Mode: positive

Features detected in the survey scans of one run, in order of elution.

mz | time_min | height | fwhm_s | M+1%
757.401 | 4.40 | 3.6e3 | 2 | -
310.140 | 4.41 | 1.5e4 | 2 | -
216.098 | 4.41 | 4.6e3 | 3 | -
236.999 | 4.41 | 4.9e3 | 29 | -
210.186 | 4.43 | 4.3e3 | 3 | -
257.975 | 4.43 | 3.3e3 | 2 | -
414.334 | 4.45 | 6.2e3 | 3 | -
760.582 | 4.45 | 4.5e3 | 42 | 61
255.010 | 4.45 | 3.3e3 | 3 | -
873.466 | 4.46 | 3.2e3 | 2 | -
657.233 | 4.47 | 8.0e3 | 7 | 35
627.534 | 4.47 | 4.4e3 | 18 | -
219.899 | 4.47 | 3.4e3 | 28 | -
873.675 | 4.48 | 3.4e3 | 4 | -
218.151 | 4.49 | 4.8e3 | 13 | -
279.092 | 4.50 | 8.1e3 | 2 | -
90.507 | 4.50 | 3.3e3 | 2 | -
257.979 | 4.51 | 3.0e3 | 7 | -
101.950 | 4.51 | 1.3e4 | 1 | -
188.918 | 4.51 | 1.3e4 | 1 | -
318.873 | 4.51 | 8.5e3 | 2 | -
280.094 | 4.51 | 6.5e3 | 2 | -
273.954 | 4.51 | 5.2e3 | 6 | -
216.950 | 4.51 | 3.2e3 | 52 | -
176.554 | 4.52 | 3.4e3 | 14 | -
272.933 | 4.53 | 7.1e3 | 15 | -
353.147 | 4.53 | 3.6e3 | 2 | -
627.530 | 4.53 | 3.9e3 | 6 | -
181.121 | 4.54 | 4.0e3 | 3 | -
90.506 | 4.56 | 3.4e3 | 3 | -
557.221 | 4.56 | 1.2e4 | 2 | 27
261.107 | 4.56 | 4.0e3 | 8 | -
255.945 | 4.57 | 1.1e4 | 3 | -
273.955 | 4.57 | 3.0e3 | 2 | -
126.994 | 4.58 | 4.3e3 | 5 | -
90.526 | 4.58 | 3.7e3 | 2 | -
96.960 | 4.58 | 3.1e3 | 144 | -
255.010 | 4.60 | 3.7e3 | 15 | -
287.173 | 4.60 | 9.5e3 | 3 | -
261.110 | 4.60 | 3.7e3 | 4 | -
265.190 | 4.61 | 3.2e3 | 2 | -
316.247 | 4.62 | 3.3e3 | 2 | -
367.135 | 4.62 | 6.4e3 | 3 | -
282.903 | 4.62 | 3.4e3 | 10 | -
250.177 | 4.64 | 1.0e4 | 7 | -
219.899 | 4.64 | 3.3e3 | 8 | -
255.942 | 4.65 | 1.2e4 | 4 | -
218.151 | 4.65 | 5.5e3 | 26 | -
103.955 | 4.66 | 3.3e3 | 5 | -
273.951 | 4.66 | 3.2e3 | 5 | -
301.074 | 4.67 | 4.4e3 | 46 | -
282.903 | 4.67 | 3.4e3 | 1 | -
273.955 | 4.67 | 3.1e3 | 7 | -
256.954 | 4.68 | 3.4e3 | 22 | -
344.872 | 4.69 | 3.1e3 | 9 | -
271.188 | 4.70 | 1.3e4 | 3 | 14
257.972 | 4.72 | 3.1e3 | 4 | -
255.945 | 4.72 | 1.1e4 | 5 | -
177.949 | 4.72 | 4.7e3 | 3 | -
223.063 | 4.72 | 4.2e3 | 3 | -
256.954 | 4.72 | 3.2e3 | 4 | -
292.150 | 4.73 | 1.9e4 | 3 | -
219.896 | 4.73 | 3.5e3 | 7 | -
104.008 | 4.75 | 3.2e3 | 7 | -
278.024 | 4.76 | 3.1e3 | 4 | -
236.999 | 4.77 | 6.0e3 | 15 | -
147.034 | 4.77 | 4.4e3 | 46 | -
359.289 | 4.78 | 4.9e3 | 2 | -
206.188 | 4.78 | 3.4e3 | 2 | -
261.110 | 4.78 | 3.1e3 | 4 | -
345.271 | 4.78 | 5.2e3 | 3 | -
219.899 | 4.79 | 3.4e3 | 5 | -
272.933 | 4.80 | 8.3e3 | 11 | -
491.235 | 4.80 | 4.1e3 | 3 | -
177.953 | 4.80 | 4.5e3 | 3 | -
790.557 | 4.80 | 3.2e3 | 20 | -
237.002 | 4.81 | 5.2e3 | 2 | -
257.975 | 4.82 | 3.2e3 | 5 | -
353.157 | 4.83 | 8.3e3 | 3 | 23
282.903 | 4.83 | 3.9e3 | 20 | -
218.977 | 4.83 | 3.1e3 | 3 | -
353.153 | 4.83 | 8.1e3 | 3 | 23
177.953 | 4.84 | 4.5e3 | 2 | -
273.955 | 4.84 | 3.0e3 | 3 | -
240.232 | 4.86 | 1.0e4 | 3 | 18
343.295 | 4.86 | 7.9e3 | 3 | 35
605.551 | 4.86 | 4.6e3 | 31 | 41
309.131 | 4.86 | 2.2e4 | 3 | 16
365.275 | 4.86 | 1.4e4 | 3 | 21
256.954 | 4.86 | 3.5e3 | 8 | -
177.951 | 4.87 | 4.8e3 | 51 | -
219.896 | 4.89 | 3.7e3 | 6 | -
158.960 | 4.89 | 1.1e4 | 120 | -
350.142 | 4.90 | 3.6e3 | 4 | -
241.976 | 4.90 | 3.1e3 | 9 | -
237.002 | 4.91 | 5.7e3 | 3 | -
171.137 | 4.91 | 3.5e3 | 2 | -
272.933 | 4.92 | 8.0e3 | 3 | -
208.943 | 4.92 | 6.5e3 | 178 | -
318.297 | 4.92 | 3.1e3 | 2 | -
